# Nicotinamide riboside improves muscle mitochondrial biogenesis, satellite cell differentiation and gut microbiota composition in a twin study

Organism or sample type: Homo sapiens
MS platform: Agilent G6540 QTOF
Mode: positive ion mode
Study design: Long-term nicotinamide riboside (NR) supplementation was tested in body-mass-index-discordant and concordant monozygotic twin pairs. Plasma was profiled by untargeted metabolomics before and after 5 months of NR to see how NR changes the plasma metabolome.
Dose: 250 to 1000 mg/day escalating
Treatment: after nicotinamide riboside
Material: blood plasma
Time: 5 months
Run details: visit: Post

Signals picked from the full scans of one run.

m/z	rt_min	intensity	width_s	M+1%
602.265	1.29	3.8e2	4	-
185.077	1.30	1.5e3	5	-
128.082	1.30	1.3e3	4	-
595.255	1.30	9.1e2	4	-
336.317	1.30	8.5e2	4	-
162.127	1.30	7.4e2	21	-
1253.901	1.30	7.2e2	2	-
691.539	1.30	4.9e2	6	-
195.184	1.30	4.3e2	7	-
590.321	1.31	2.0e3	4	-
606.294	1.31	8.8e2	2	-
1085.657	1.31	8.2e2	3	-
316.319	1.31	6.6e2	14	-
385.350	1.31	5.5e2	15	-
171.150	1.31	5.5e2	9	-
196.144	1.31	4.6e2	6	-
119.088	1.31	4.3e2	5	-
585.475	1.31	4.1e2	13	-
172.169	1.31	3.9e2	2	-
1135.672	1.32	1.5e3	2	104
990.660	1.32	1.2e3	3	-
1062.658	1.32	1.1e3	4	-
1117.715	1.32	7.3e2	2	-
452.314	1.32	4.3e2	4	-
582.294	1.33	1.9e3	3	-
272.185	1.33	1.9e3	3	-
1037.654	1.33	1.8e3	5	-
167.092	1.33	1.5e3	2	-
562.423	1.33	8.6e2	2	-
454.372	1.33	5.4e2	4	-
584.303	1.33	4.2e2	2	-
562.326	1.34	1.7e3	5	29
292.158	1.34	9.8e2	4	-
623.289	1.34	4.8e2	4	-
136.048	1.35	9.5e2	5	-
506.360	1.36	2.3e3	5	28
1591.066	1.36	1.6e3	3	74
152.022	1.36	8.0e2	4	-
249.108	1.36	7.3e2	4	-
231.145	1.36	5.4e2	6	-
302.197	1.37	2.2e3	3	-
199.155	1.37	1.6e3	2	-
1589.050	1.37	1.3e3	4	75
1085.667	1.37	1.3e3	4	40
72.044	1.37	8.3e2	4	-
341.303	1.37	4.9e2	3	-
1567.067	1.38	1.8e3	3	85
672.292	1.38	1.2e3	3	-
1587.035	1.38	8.7e2	4	87
534.360	1.38	8.7e2	2	-
525.235	1.38	5.4e2	4	-
526.866	1.38	4.5e2	6	-
396.163	1.39	1.6e3	3	-
536.404	1.39	1.3e3	3	47
217.014	1.39	1.3e3	7	-
1083.652	1.39	8.0e2	4	-
532.338	1.39	6.8e2	5	-
1081.654	1.39	6.5e2	3	-
1585.018	1.39	6.3e2	4	-
621.274	1.39	5.7e2	4	-
560.310	1.40	2.2e3	4	31
585.270	1.40	1.7e3	2	51
1053.685	1.40	9.5e2	2	-
1051.673	1.40	8.8e2	2	-
151.061	1.40	7.6e2	3	-
1079.639	1.40	5.3e2	2	-
175.988	1.40	5.0e2	6	-
580.411	1.40	4.1e2	3	-
512.416	1.41	2.2e3	155	-
987.643	1.41	1.9e3	2	70
619.254	1.41	6.5e2	6	-
271.166	1.41	4.4e2	4	-
1559.006	1.42	2.1e3	2	74
578.392	1.42	1.1e3	4	-
1539.029	1.42	1.0e3	3	-
1104.599	1.42	7.7e2	2	-
337.275	1.42	7.4e2	5	-
1055.635	1.42	4.6e2	4	-
963.642	1.43	1.6e3	3	50
257.113	1.43	7.0e2	3	-
1068.582	1.43	5.8e2	4	-
199.131	1.43	4.4e2	4	-
1532.985	1.44	7.5e2	3	108
1277.901	1.44	5.9e2	7	51
1253.903	1.44	5.3e2	6	-
550.384	1.44	5.2e2	6	-
671.321	1.44	4.9e2	4	-
670.326	1.44	4.9e2	4	-
1081.597	1.44	4.7e2	3	-
313.273	1.45	1.9e3	4	25
497.173	1.45	8.7e2	6	-
582.423	1.45	6.4e2	8	-
1020.132	1.45	6.1e2	2	-
782.465	1.45	5.4e2	4	77
283.237	1.45	5.0e2	4	-
1508.989	1.46	1.7e3	4	72
104.107	1.46	1.2e3	5	-
1030.127	1.46	1.0e3	4	168
770.964	1.46	7.6e2	4	87
344.228	1.46	4.7e2	10	-
